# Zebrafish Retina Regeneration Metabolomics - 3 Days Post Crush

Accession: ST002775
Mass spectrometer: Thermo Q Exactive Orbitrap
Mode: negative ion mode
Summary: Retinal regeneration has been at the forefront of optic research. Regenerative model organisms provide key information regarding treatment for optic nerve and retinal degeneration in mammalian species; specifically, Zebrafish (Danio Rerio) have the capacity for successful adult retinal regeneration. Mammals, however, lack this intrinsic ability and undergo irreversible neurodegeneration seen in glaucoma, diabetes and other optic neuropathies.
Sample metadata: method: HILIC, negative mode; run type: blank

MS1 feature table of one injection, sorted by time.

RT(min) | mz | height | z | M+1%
5.66 | 664.924 | 3.1e4 | - | -
5.66 | 362.983 | 2.8e4 | - | -
5.66 | 153.030 | 2.8e4 | - | -
5.66 | 166.993 | 2.7e4 | - | -
5.66 | 146.035 | 2.5e4 | - | -
5.66 | 123.044 | 2.2e4 | - | -
5.66 | 208.098 | 2.1e4 | - | -
5.66 | 236.980 | 2.0e4 | - | -
5.68 | 159.066 | 1.7e5 | - | -
5.68 | 181.050 | 2.7e4 | - | -
5.68 | 169.011 | 2.3e4 | - | -
5.70 | 168.986 | 1.5e5 | - | -
5.70 | 118.969 | 1.2e5 | - | -
5.70 | 157.970 | 8.3e4 | - | -
5.70 | 163.896 | 5.2e4 | - | -
5.70 | 165.894 | 5.1e4 | - | -
5.72 | 121.943 | 2.1e5 | - | -
5.72 | 171.986 | 5.1e4 | - | -
5.72 | 124.996 | 5.0e4 | - | -
5.72 | 191.007 | 3.2e4 | - | -
5.72 | 237.956 | 3.2e4 | - | -
5.72 | 191.092 | 2.5e4 | - | -
5.72 | 247.171 | 2.3e4 | - | -
5.73 | 478.935 | 1.1e5 | - | -
5.73 | 124.001 | 8.9e4 | - | -
5.73 | 496.891 | 7.3e4 | - | -
5.73 | 156.920 | 3.3e4 | - | -
5.73 | 616.825 | 3.1e4 | - | -
5.73 | 134.024 | 2.6e4 | - | -
5.73 | 138.910 | 2.6e4 | - | -
5.73 | 158.935 | 2.1e4 | - | -
5.75 | 396.932 | 1.9e5 | 1 | 15
5.75 | 336.910 | 8.0e4 | - | -
5.75 | 202.906 | 3.4e4 | - | -
5.75 | 69.008 | 2.1e4 | - | -
5.77 | 474.909 | 7.0e4 | - | -
5.77 | 556.858 | 6.2e4 | - | -
5.77 | 74.961 | 4.1e4 | - | -
5.77 | 80.011 | 3.0e4 | - | -
5.77 | 382.916 | 2.5e4 | - | -
5.77 | 476.852 | 2.2e4 | - | -
5.79 | 474.855 | 9.9e4 | - | -
5.79 | 255.961 | 5.4e4 | - | -
5.79 | 92.927 | 5.2e4 | - | -
5.79 | 136.862 | 4.2e4 | - | -
5.79 | 94.924 | 3.8e4 | - | -
5.79 | 132.953 | 3.2e4 | - | -
5.79 | 516.865 | 3.0e4 | - | -
5.80 | 201.077 | 3.1e4 | - | -
5.80 | 534.876 | 3.1e4 | - | -
5.80 | 130.050 | 2.4e4 | - | -
5.80 | 552.832 | 2.3e4 | - | -
5.80 | 428.874 | 2.1e4 | - | -
5.80 | 398.929 | 2.0e4 | - | -
5.80 | 269.249 | 2.0e4 | - | -
5.82 | 414.888 | 1.3e5 | - | -
5.82 | 240.946 | 3.5e4 | - | -
5.82 | 119.036 | 3.4e4 | - | -
5.82 | 80.916 | 2.8e4 | - | -
5.82 | 163.003 | 2.2e4 | - | -
5.82 | 416.885 | 2.1e4 | - | -
5.84 | 139.000 | 2.3e5 | - | -
5.84 | 290.985 | 2.1e5 | - | -
5.84 | 119.023 | 1.9e5 | - | -
5.84 | 368.963 | 1.7e5 | - | -
5.84 | 211.931 | 4.7e4 | - | -
5.84 | 372.898 | 2.6e4 | - | -
5.84 | 78.918 | 2.6e4 | - | -
5.84 | 144.020 | 2.3e4 | - | -
5.86 | 237.953 | 1.8e5 | - | -
5.86 | 160.937 | 1.1e5 | - | -
5.86 | 453.904 | 3.8e4 | - | -
5.86 | 394.904 | 2.9e4 | - | -
5.87 | 136.862 | 4.3e4 | - | -
5.87 | 415.888 | 2.7e4 | - | -
5.87 | 412.897 | 2.5e4 | - | -
5.89 | 167.033 | 1.3e5 | - | -
5.89 | 374.950 | 5.6e4 | - | -
5.89 | 300.022 | 3.6e4 | - | -
5.89 | 208.098 | 2.8e4 | - | -
5.91 | 300.913 | 3.9e4 | - | -
5.91 | 594.843 | 3.3e4 | - | -
5.93 | 132.867 | 1.5e5 | - | -
5.93 | 183.934 | 3.6e4 | - | -
5.94 | 102.055 | 1.5e5 | - | -
5.94 | 160.937 | 1.3e5 | - | -
5.94 | 134.865 | 8.1e4 | - | -
5.94 | 234.959 | 6.9e4 | - | -
5.94 | 211.931 | 6.6e4 | - | -
5.94 | 278.001 | 6.5e4 | - | -
5.94 | 134.894 | 5.3e4 | - | -
5.94 | 213.015 | 5.2e4 | - | -
5.94 | 328.960 | 4.9e4 | - | -
5.94 | 355.979 | 3.1e4 | - | -
5.94 | 238.950 | 3.1e4 | - | -
5.96 | 452.927 | 3.4e4 | - | -
5.96 | 143.034 | 2.8e4 | - | -
5.98 | 132.953 | 5.6e4 | - | -
5.98 | 314.874 | 3.3e4 | - | -
5.98 | 426.789 | 2.1e4 | - | -
6.00 | 173.004 | 4.4e4 | - | -
6.00 | 352.930 | 3.8e4 | - | -
6.00 | 254.907 | 3.2e4 | - | -
6.00 | 186.158 | 2.8e4 | - | -
6.01 | 165.019 | 1.8e5 | - | -
6.01 | 178.972 | 2.9e4 | - | -
6.01 | 239.872 | 2.4e4 | - | -
6.03 | 423.034 | 5.6e4 | - | -
6.03 | 421.036 | 5.6e4 | - | -
6.03 | 197.994 | 2.4e4 | - | -
6.05 | 387.115 | 2.5e5 | - | -
6.05 | 441.035 | 2.2e5 | - | -
6.05 | 423.113 | 1.7e5 | - | -
6.05 | 683.227 | 1.5e5 | - | -
6.05 | 479.054 | 1.3e5 | - | -
6.05 | 457.051 | 8.3e4 | - | -
6.05 | 565.137 | 7.0e4 | - | -
6.05 | 415.110 | 5.2e4 | - | -
6.05 | 136.862 | 4.3e4 | - | -
6.05 | 191.092 | 3.0e4 | - | -
6.05 | 269.249 | 2.6e4 | - | -
6.05 | 128.017 | 2.4e4 | - | -
6.06 | 119.036 | 3.4e4 | - | -
6.06 | 550.841 | 2.2e4 | - | -
6.08 | 103.003 | 1.0e5 | - | -
6.08 | 232.931 | 3.2e4 | - | -
6.08 | 162.893 | 2.5e4 | - | -
6.08 | 166.993 | 2.4e4 | - | -
6.08 | 130.095 | 2.4e4 | - | -
6.10 | 116.926 | 2.4e5 | - | -
6.10 | 136.862 | 4.9e4 | - | -
6.10 | 495.829 | 2.4e4 | - | -
6.12 | 130.061 | 1.4e5 | - | -
6.12 | 212.065 | 1.3e5 | - | -
6.12 | 88.039 | 8.9e4 | - | -
6.13 | 194.910 | 4.3e4 | - | -
6.13 | 232.920 | 3.8e4 | - | -
6.15 | 101.980 | 1.1e5 | - | -
6.15 | 133.076 | 3.3e4 | - | -
6.15 | 69.008 | 2.9e4 | - | -
6.15 | 632.828 | 2.6e4 | - | -
6.17 | 173.045 | 5.0e4 | - | -
6.17 | 172.954 | 3.5e4 | - | -
6.17 | 92.927 | 3.3e4 | - | -
6.17 | 312.954 | 2.7e4 | - | -
6.17 | 82.002 | 2.3e4 | - | -
6.17 | 450.822 | 2.2e4 | - | -
6.19 | 119.946 | 1.6e5 | - | -
6.19 | 250.982 | 9.1e4 | - | -
6.19 | 125.035 | 3.1e4 | - | -
6.19 | 242.873 | 2.9e4 | - | -
6.19 | 161.108 | 2.8e4 | - | -
6.20 | 232.931 | 4.0e4 | - | -
6.20 | 310.912 | 2.7e4 | - | -
6.22 | 163.039 | 2.9e4 | - | -
6.24 | 201.906 | 9.8e4 | - | -
6.24 | 210.088 | 6.5e4 | - | -
6.24 | 121.943 | 6.4e4 | - | -
6.24 | 183.934 | 3.0e4 | - | -
6.24 | 94.924 | 2.5e4 | - | -
6.26 | 294.950 | 2.7e4 | - | -
6.26 | 251.149 | 2.6e4 | - | -
6.27 | 232.931 | 4.4e4 | - | -
6.27 | 254.882 | 3.6e4 | - | -
6.27 | 291.008 | 3.3e4 | - | -
6.27 | 155.004 | 3.2e4 | - | -
6.27 | 160.051 | 2.6e4 | - | -
6.27 | 197.994 | 2.5e4 | - | -
6.31 | 375.895 | 8.1e4 | - | -
6.31 | 142.040 | 3.2e4 | - | -
6.31 | 233.929 | 2.6e4 | - | -
6.33 | 172.961 | 5.2e4 | - | -
6.33 | 127.996 | 3.0e4 | - | -
6.34 | 211.931 | 9.2e4 | - | -
6.34 | 394.906 | 6.2e4 | - | -
6.34 | 452.927 | 3.5e4 | - | -
6.36 | 134.864 | 9.9e4 | - | -
6.36 | 132.953 | 5.3e4 | - | -
6.36 | 135.019 | 3.4e4 | - | -
6.36 | 447.849 | 3.4e4 | - | -
6.36 | 270.004 | 2.9e4 | - | -
6.36 | 468.838 | 2.8e4 | - | -
6.36 | 288.917 | 2.6e4 | - | -
6.36 | 367.886 | 2.5e4 | - | -
6.38 | 116.079 | 3.6e4 | - | -
6.40 | 470.829 | 8.1e4 | - | -
6.40 | 119.032 | 3.6e4 | - | -
6.40 | 80.916 | 3.5e4 | - | -
6.40 | 183.934 | 3.5e4 | - | -
6.40 | 194.910 | 3.4e4 | - | -
6.41 | 258.974 | 7.6e4 | - | -
6.41 | 393.905 | 7.4e4 | - | -
6.41 | 573.806 | 5.0e4 | - | -
6.43 | 332.885 | 7.7e4 | - | -
6.43 | 132.953 | 6.8e4 | - | -
6.43 | 214.968 | 4.7e4 | - | -
6.43 | 336.936 | 4.5e4 | - | -
6.43 | 133.076 | 3.0e4 | - | -
6.43 | 473.283 | 2.4e4 | - | -
6.45 | 161.045 | 7.9e4 | - | -
6.45 | 506.816 | 3.5e4 | - | -
6.45 | 332.851 | 2.7e4 | - | -
6.45 | 424.857 | 2.6e4 | - | -
6.45 | 235.929 | 2.6e4 | - | -
6.47 | 173.962 | 3.3e4 | - | -
6.47 | 119.036 | 2.9e4 | - | -
6.47 | 632.828 | 2.6e4 | - | -
6.48 | 211.931 | 1.1e5 | - | -
6.48 | 129.018 | 9.3e4 | - | -
6.48 | 91.003 | 3.0e4 | - | -
6.48 | 125.899 | 2.9e4 | - | -
6.48 | 395.919 | 2.9e4 | - | -
6.48 | 288.917 | 2.7e4 | - | -
6.48 | 310.895 | 2.7e4 | - | -
6.48 | 236.918 | 2.5e4 | - | -
6.50 | 215.033 | 7.3e4 | - | -
6.50 | 436.859 | 7.3e4 | - | -
6.50 | 179.056 | 6.8e4 | - | -
6.50 | 172.953 | 5.4e4 | - | -
6.50 | 376.892 | 4.7e4 | - | -
6.50 | 448.826 | 4.7e4 | - | -
6.50 | 258.958 | 3.6e4 | - | -
6.50 | 260.974 | 3.2e4 | - | -
6.50 | 105.045 | 2.9e4 | - | -
6.50 | 292.081 | 2.9e4 | - | -
6.50 | 274.892 | 2.7e4 | - | -
6.50 | 147.092 | 2.5e4 | - | -
6.52 | 294.943 | 1.3e5 | - | -
6.52 | 239.077 | 9.0e4 | - | -
6.52 | 413.930 | 7.5e4 | - | -
6.52 | 295.888 | 6.4e4 | - | -
6.52 | 313.906 | 4.2e4 | - | -
6.52 | 310.912 | 3.7e4 | - | -
6.52 | 316.929 | 3.7e4 | - | -
6.52 | 143.034 | 3.0e4 | - | -
6.52 | 130.095 | 2.9e4 | - | -
6.54 | 394.906 | 6.3e4 | - | -
6.54 | 534.822 | 4.9e4 | - | -
6.54 | 139.003 | 2.6e4 | - | -
6.54 | 175.954 | 2.5e4 | - | -
6.55 | 145.061 | 2.3e5 | - | -
6.55 | 319.028 | 3.6e4 | - | -
6.55 | 574.804 | 3.3e4 | - | -
6.57 | 130.050 | 1.1e5 | - | -
6.57 | 495.829 | 3.6e4 | - | -
6.57 | 211.919 | 2.6e4 | - | -
6.59 | 490.874 | 3.7e4 | - | -
6.59 | 132.029 | 3.6e4 | - | -
6.61 | 99.925 | 1.3e5 | - | -
6.61 | 572.806 | 1.1e5 | - | -
6.61 | 232.919 | 5.2e4 | - | -
6.61 | 510.811 | 5.1e4 | - | -
6.61 | 354.856 | 4.7e4 | - | -
6.61 | 654.810 | 4.7e4 | - | -
6.61 | 191.092 | 3.8e4 | - | -
6.62 | 506.816 | 3.7e4 | - | -
6.62 | 156.027 | 3.4e4 | - | -
6.62 | 74.024 | 2.8e4 | - | -
6.64 | 232.931 | 4.5e4 | - | -
6.64 | 167.997 | 2.9e4 | - | -
6.66 | 508.814 | 1.7e5 | - | -
6.66 | 435.862 | 1.1e5 | - | -
6.66 | 257.961 | 5.3e4 | - | -
6.66 | 366.822 | 4.4e4 | - | -
6.66 | 153.030 | 2.8e4 | - | -
6.66 | 142.040 | 2.5e4 | - | -
6.68 | 214.048 | 1.8e5 | - | -
6.68 | 312.907 | 1.6e5 | - | -
6.68 | 76.969 | 8.9e4 | - | -
6.68 | 353.858 | 7.6e4 | - | -
6.68 | 136.862 | 4.0e4 | - | -
6.68 | 452.818 | 3.3e4 | - | -
6.68 | 450.822 | 2.7e4 | - | -
6.69 | 203.031 | 5.3e4 | - | -
6.69 | 125.035 | 2.8e4 | - | -
6.71 | 315.928 | 1.4e5 | - | -
6.71 | 136.040 | 2.6e4 | - | -
6.71 | 191.983 | 2.4e4 | - | -
6.71 | 135.055 | 2.3e4 | - | -
6.73 | 448.847 | 2.4e5 | - | -
6.73 | 334.939 | 2.3e5 | - | -
6.73 | 99.925 | 1.3e5 | - | -
6.73 | 369.872 | 7.6e4 | - | -
6.73 | 490.803 | 4.7e4 | - | -
6.73 | 316.925 | 4.7e4 | - | -
6.73 | 413.825 | 3.4e4 | - | -
6.73 | 69.008 | 3.2e4 | - | -
6.73 | 586.770 | 3.1e4 | - | -
6.73 | 143.034 | 3.0e4 | - | -
6.73 | 258.978 | 2.9e4 | - | -
6.73 | 91.003 | 2.4e4 | - | -
6.73 | 183.934 | 2.3e4 | - | -
6.75 | 512.839 | 1.6e5 | 1 | 35
6.75 | 100.003 | 6.0e4 | - | -
6.75 | 430.870 | 3.8e4 | - | -
6.75 | 374.863 | 3.5e4 | - | -
6.75 | 252.979 | 3.5e4 | - | -
6.75 | 352.930 | 3.0e4 | - | -
6.75 | 310.895 | 2.9e4 | - | -
6.75 | 237.978 | 2.9e4 | - | -
6.76 | 134.894 | 4.2e4 | - | -
6.76 | 469.887 | 2.9e4 | - | -
6.78 | 391.909 | 1.5e5 | - | -
6.78 | 235.921 | 8.5e4 | - | -
6.78 | 165.055 | 3.7e4 | - | -
6.78 | 233.983 | 3.5e4 | - | -
6.78 | 125.899 | 2.3e4 | - | -
6.82 | 91.029 | 2.1e5 | - | -
6.82 | 197.903 | 4.3e4 | - | -
6.82 | 514.836 | 3.8e4 | - | -
6.82 | 524.827 | 2.6e4 | - | -
6.83 | 365.889 | 6.8e4 | - | -
6.83 | 232.931 | 5.3e4 | - | -
6.83 | 337.949 | 5.1e4 | - | -
6.83 | 314.874 | 4.0e4 | - | -
6.83 | 288.917 | 3.4e4 | - | -
6.83 | 127.996 | 2.7e4 | - | -
6.85 | 195.051 | 3.2e4 | - | -
6.85 | 468.838 | 2.8e4 | - | -
6.85 | 127.049 | 2.8e4 | - | -
6.85 | 527.801 | 2.8e4 | - | -
6.87 | 363.094 | 8.8e4 | - | -
6.87 | 130.086 | 2.7e4 | - | -
6.88 | 317.942 | 7.8e4 | - | -
6.88 | 132.953 | 7.2e4 | - | -
6.88 | 259.972 | 6.7e4 | - | -
6.88 | 278.931 | 5.8e4 | - | -
6.88 | 142.040 | 2.9e4 | - | -
6.88 | 116.071 | 2.6e4 | - | -
6.90 | 270.899 | 5.8e4 | - | -
6.90 | 372.921 | 5.3e4 | - | -
6.90 | 258.978 | 3.1e4 | - | -
6.90 | 360.880 | 2.8e4 | - | -
6.90 | 332.851 | 2.8e4 | - | -
6.92 | 449.847 | 7.7e4 | - | -
6.92 | 450.844 | 5.4e4 | - | -
6.92 | 191.984 | 3.2e4 | - | -
6.92 | 398.983 | 3.0e4 | - | -
6.94 | 155.946 | 7.4e4 | - | -
6.94 | 172.961 | 5.4e4 | - | -
6.94 | 183.934 | 3.6e4 | - | -
6.94 | 163.024 | 3.5e4 | - | -
6.94 | 428.785 | 3.2e4 | - | -
6.94 | 235.929 | 2.9e4 | - | -
6.95 | 107.044 | 7.2e4 | - | -
6.95 | 429.838 | 6.5e4 | - | -
6.95 | 348.876 | 6.3e4 | - | -
6.95 | 394.906 | 5.2e4 | - | -
6.95 | 192.955 | 4.3e4 | - | -
6.95 | 310.912 | 4.1e4 | - | -
6.95 | 234.983 | 3.3e4 | - | -
6.95 | 191.092 | 3.2e4 | - | -
6.95 | 179.997 | 2.8e4 | - | -
6.97 | 182.988 | 2.3e5 | - | -
6.97 | 446.849 | 9.6e4 | - | -
6.97 | 371.923 | 7.1e4 | - | -
6.97 | 78.918 | 3.5e4 | - | -
6.97 | 152.002 | 3.4e4 | - | -
6.97 | 183.102 | 3.2e4 | - | -
6.99 | 452.873 | 7.9e4 | - | -
6.99 | 132.953 | 7.1e4 | - | -
6.99 | 176.895 | 3.7e4 | - | -
6.99 | 448.901 | 3.2e4 | - | -
6.99 | 316.928 | 3.1e4 | - | -
6.99 | 126.019 | 2.9e4 | - | -
6.99 | 450.822 | 2.7e4 | - | -
7.01 | 352.858 | 2.4e5 | - | -
7.01 | 248.974 | 8.8e4 | - | -
7.01 | 495.829 | 3.2e4 | - | -
7.01 | 139.051 | 2.4e4 | - | -
7.02 | 147.029 | 6.3e4 | - | -
7.02 | 392.852 | 5.6e4 | - | -
7.02 | 314.896 | 5.0e4 | - | -
7.02 | 155.004 | 3.6e4 | - | -
7.02 | 413.825 | 3.0e4 | - | -
7.04 | 349.864 | 1.2e5 | - | -
7.04 | 99.008 | 8.6e4 | - | -
7.04 | 194.111 | 3.8e4 | - | -
7.04 | 347.879 | 3.8e4 | - | -
7.06 | 372.874 | 7.2e4 | - | -
7.06 | 509.813 | 7.1e4 | - | -
7.06 | 136.862 | 4.6e4 | - | -
7.06 | 252.884 | 3.1e4 | - | -
7.06 | 118.022 | 2.8e4 | - | -
7.08 | 233.979 | 1.7e5 | - | -
7.08 | 494.829 | 9.0e4 | - | -
7.08 | 132.953 | 7.3e4 | - | -
7.08 | 408.871 | 3.9e4 | - | -
7.09 | 136.935 | 6.3e4 | - | -
7.09 | 172.954 | 5.5e4 | - | -
7.09 | 449.824 | 3.6e4 | - | -
7.09 | 92.927 | 2.6e4 | - | -
7.09 | 219.007 | 2.6e4 | - | -
7.11 | 412.825 | 8.9e4 | - | -
7.11 | 432.833 | 8.7e4 | - | -
7.11 | 335.939 | 4.7e4 | - | -
7.11 | 160.892 | 4.1e4 | - | -
7.11 | 444.865 | 3.0e4 | - | -
7.11 | 158.090 | 2.6e4 | - | -
7.13 | 428.839 | 1.8e5 | 1 | 14
